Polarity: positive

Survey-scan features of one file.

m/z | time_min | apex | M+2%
601.559 | 15.58 | 2.3e1 | -
518.460 | 15.58 | 2.1e1 | -
615.404 | 15.59 | 6.7e1 | -
618.426 | 15.59 | 5.8e1 | -
406.333 | 15.59 | 5.2e1 | -
616.409 | 15.59 | 4.8e1 | -
541.202 | 15.59 | 2.8e1 | -
665.674 | 15.59 | 2.6e1 | -
138.980 | 15.59 | 2.2e1 | -
181.123 | 15.59 | 2.2e1 | -
673.416 | 15.59 | 2.2e1 | -
117.959 | 15.59 | 2.1e1 | -
601.425 | 15.60 | 8.5e1 | -
633.415 | 15.60 | 6.1e1 | -
634.623 | 15.60 | 5.7e1 | -
508.266 | 15.60 | 5.1e1 | -
624.633 | 15.60 | 4.8e1 | -
649.403 | 15.60 | 4.7e1 | -
317.215 | 15.60 | 3.8e1 | -
586.527 | 15.60 | 3.5e1 | -
539.540 | 15.60 | 3.2e1 | -
541.546 | 15.60 | 2.9e1 | -
549.518 | 15.60 | 2.9e1 | -
467.282 | 15.60 | 2.8e1 | -
678.688 | 15.60 | 2.8e1 | -
245.882 | 15.60 | 2.8e1 | -
316.200 | 15.60 | 2.2e1 | -
383.267 | 15.61 | 5.3e1 | -
186.978 | 15.61 | 5.2e1 | -
243.883 | 15.61 | 5.1e1 | -
648.643 | 15.61 | 4.5e1 | -
534.496 | 15.61 | 3.9e1 | -
637.632 | 15.61 | 3.0e1 | -
537.523 | 15.61 | 2.6e1 | -
484.481 | 15.61 | 2.3e1 | -
665.400 | 15.61 | 2.3e1 | -
471.253 | 15.62 | 6.0e1 | -
498.499 | 15.62 | 3.3e1 | -
494.465 | 15.62 | 2.8e1 | -
684.630 | 15.62 | 2.3e1 | -
140.993 | 15.63 | 6.5e1 | -
646.626 | 15.63 | 5.3e1 | -
334.310 | 15.63 | 2.1e1 | -
594.594 | 15.64 | 6.7e1 | -
582.592 | 15.64 | 5.3e1 | -
932.624 | 15.64 | 4.1e1 | -
577.545 | 15.64 | 3.7e1 | -
523.504 | 15.64 | 3.0e1 | -
633.594 | 15.64 | 2.6e1 | -
673.640 | 15.64 | 2.1e1 | -
536.514 | 15.64 | 6.9e1 | -
622.626 | 15.64 | 5.5e1 | -
630.596 | 15.64 | 4.6e1 | -
563.533 | 15.64 | 3.3e1 | -
537.506 | 15.64 | 2.8e1 | -
101.505 | 15.64 | 2.6e1 | -
668.603 | 15.64 | 2.5e1 | -
584.606 | 15.64 | 2.5e1 | -
552.546 | 15.65 | 7.6e1 | -
538.530 | 15.65 | 6.7e1 | -
526.530 | 15.65 | 5.3e1 | -
614.559 | 15.65 | 3.9e1 | -
598.624 | 15.65 | 3.2e1 | -
406.329 | 15.66 | 6.7e1 | -
660.639 | 15.66 | 4.5e1 | -
664.660 | 15.66 | 3.7e1 | -
672.638 | 15.66 | 3.6e1 | -
223.986 | 15.66 | 2.9e1 | -
629.559 | 15.66 | 2.4e1 | -
572.527 | 15.66 | 2.4e1 | -
568.444 | 15.66 | 2.3e1 | -
497.483 | 15.66 | 2.1e1 | -
531.393 | 15.67 | 8.7e1 | -
338.339 | 15.67 | 6.8e1 | -
644.614 | 15.67 | 4.1e1 | -
621.606 | 15.67 | 3.9e1 | -
182.962 | 15.67 | 3.7e1 | -
614.550 | 15.67 | 3.5e1 | -
652.666 | 15.67 | 3.3e1 | -
413.274 | 15.67 | 2.9e1 | -
643.598 | 15.67 | 2.3e1 | -
486.261 | 15.67 | 2.2e1 | -
528.534 | 15.67 | 2.1e1 | -
590.557 | 15.68 | 6.2e1 | -
554.562 | 15.68 | 5.8e1 | -
545.349 | 15.68 | 3.1e1 | -
631.589 | 15.68 | 2.5e1 | -
608.603 | 15.69 | 6.5e1 | -
622.617 | 15.69 | 5.8e1 | -
529.367 | 15.69 | 4.6e1 | -
560.518 | 15.69 | 4.0e1 | -
508.477 | 15.69 | 3.7e1 | -
337.273 | 15.69 | 3.0e1 | -
597.609 | 15.69 | 2.8e1 | -
365.266 | 15.69 | 7.7e1 | -
550.530 | 15.69 | 7.3e1 | -
144.983 | 15.69 | 5.6e1 | -
186.982 | 15.69 | 4.4e1 | -
690.685 | 15.69 | 3.9e1 | -
605.575 | 15.69 | 3.9e1 | -
659.633 | 15.69 | 2.3e1 | -
528.547 | 15.69 | 2.2e1 | -
618.586 | 15.70 | 5.5e1 | -
591.546 | 15.70 | 5.1e1 | -
610.623 | 15.70 | 5.0e1 | -
518.462 | 15.70 | 2.4e1 | -
716.697 | 15.70 | 2.4e1 | -
565.549 | 15.71 | 4.4e1 | -
593.581 | 15.71 | 4.4e1 | -
549.507 | 15.71 | 3.9e1 | -
539.536 | 15.71 | 3.0e1 | -
506.469 | 15.71 | 2.9e1 | -
633.602 | 15.71 | 2.7e1 | -
700.656 | 15.71 | 2.5e1 | -
556.586 | 15.71 | 2.1e1 | -
143.960 | 15.72 | 7.1e1 | -
616.571 | 15.72 | 6.0e1 | -
427.299 | 15.72 | 3.1e1 | -
647.613 | 15.72 | 2.9e1 | -
704.692 | 15.72 | 2.6e1 | -
562.526 | 15.73 | 6.4e1 | -
619.595 | 15.73 | 3.3e1 | -
223.987 | 15.73 | 3.0e1 | -
670.629 | 15.73 | 2.4e1 | -
570.488 | 15.73 | 2.0e1 | -
588.536 | 15.74 | 5.4e1 | -
579.560 | 15.74 | 4.8e1 | -
313.269 | 15.74 | 4.3e1 | -
553.550 | 15.74 | 4.1e1 | -
508.485 | 15.74 | 3.9e1 | -
666.685 | 15.74 | 3.6e1 | -
546.498 | 15.74 | 3.5e1 | -
686.652 | 15.74 | 3.1e1 | -
572.527 | 15.74 | 2.6e1 | -
507.267 | 15.75 | 9.3e1 | -
600.410 | 15.75 | 5.0e1 | -
678.675 | 15.75 | 3.9e1 | -
637.642 | 15.75 | 3.4e1 | -
691.673 | 15.75 | 2.2e1 | -
696.636 | 15.75 | 2.2e1 | -
548.513 | 15.75 | 6.1e1 | -
599.407 | 15.75 | 4.9e1 | -
496.484 | 15.75 | 3.7e1 | -
589.544 | 15.75 | 3.4e1 | -
597.608 | 15.75 | 3.3e1 | -
631.587 | 15.75 | 3.1e1 | -
575.534 | 15.75 | 2.7e1 | -
531.261 | 15.75 | 2.1e1 | -
590.568 | 15.76 | 7.1e1 | -
471.244 | 15.76 | 6.3e1 | -
555.569 | 15.76 | 4.0e1 | -
581.586 | 15.76 | 3.8e1 | -
338.340 | 15.76 | 3.6e1 | -
498.495 | 15.76 | 3.3e1 | -
645.612 | 15.76 | 2.8e1 | -
671.623 | 15.76 | 2.3e1 | -
540.547 | 15.77 | 5.8e1 | -
814.511 | 15.77 | 5.7e1 | -
660.626 | 15.77 | 5.2e1 | -
313.273 | 15.77 | 4.1e1 | -
493.222 | 15.77 | 3.3e1 | -
494.466 | 15.77 | 2.7e1 | -
354.195 | 15.78 | 9.4e1 | -
975.559 | 15.78 | 8.4e1 | -
568.573 | 15.78 | 6.9e1 | -
624.632 | 15.78 | 5.8e1 | -
567.566 | 15.78 | 4.3e1 | -
542.561 | 15.78 | 4.1e1 | -
702.675 | 15.78 | 3.5e1 | -
733.444 | 15.78 | 3.3e1 | -
673.629 | 15.78 | 2.6e1 | -
657.610 | 15.78 | 2.6e1 | -
927.227 | 15.78 | 2.3e1 | -
165.990 | 15.78 | 2.3e1 | -
655.591 | 15.78 | 2.3e1 | -
552.546 | 15.79 | 9.4e1 | -
396.226 | 15.79 | 8.6e1 | -
662.649 | 15.79 | 5.0e1 | -
586.533 | 15.79 | 4.4e1 | -
520.483 | 15.79 | 3.2e1 | -
583.599 | 15.79 | 2.9e1 | -
399.213 | 15.79 | 2.8e1 | -
484.487 | 15.79 | 2.7e1 | -
531.274 | 15.79 | 2.5e1 | -
567.346 | 15.79 | 2.4e1 | -
564.545 | 15.80 | 8.2e1 | -
591.559 | 15.80 | 4.3e1 | -
652.669 | 15.80 | 4.3e1 | -
611.617 | 15.80 | 2.7e1 | -
145.954 | 15.80 | 2.6e1 | -
578.560 | 15.80 | 8.7e1 | -
648.633 | 15.80 | 6.2e1 | -
581.574 | 15.80 | 4.2e1 | -
510.502 | 15.80 | 4.2e1 | -
628.583 | 15.80 | 4.0e1 | -
146.978 | 15.80 | 2.7e1 | -
592.571 | 15.81 | 7.5e1 | -
562.531 | 15.81 | 6.2e1 | -
471.251 | 15.81 | 5.8e1 | -
574.528 | 15.81 | 5.8e1 | -
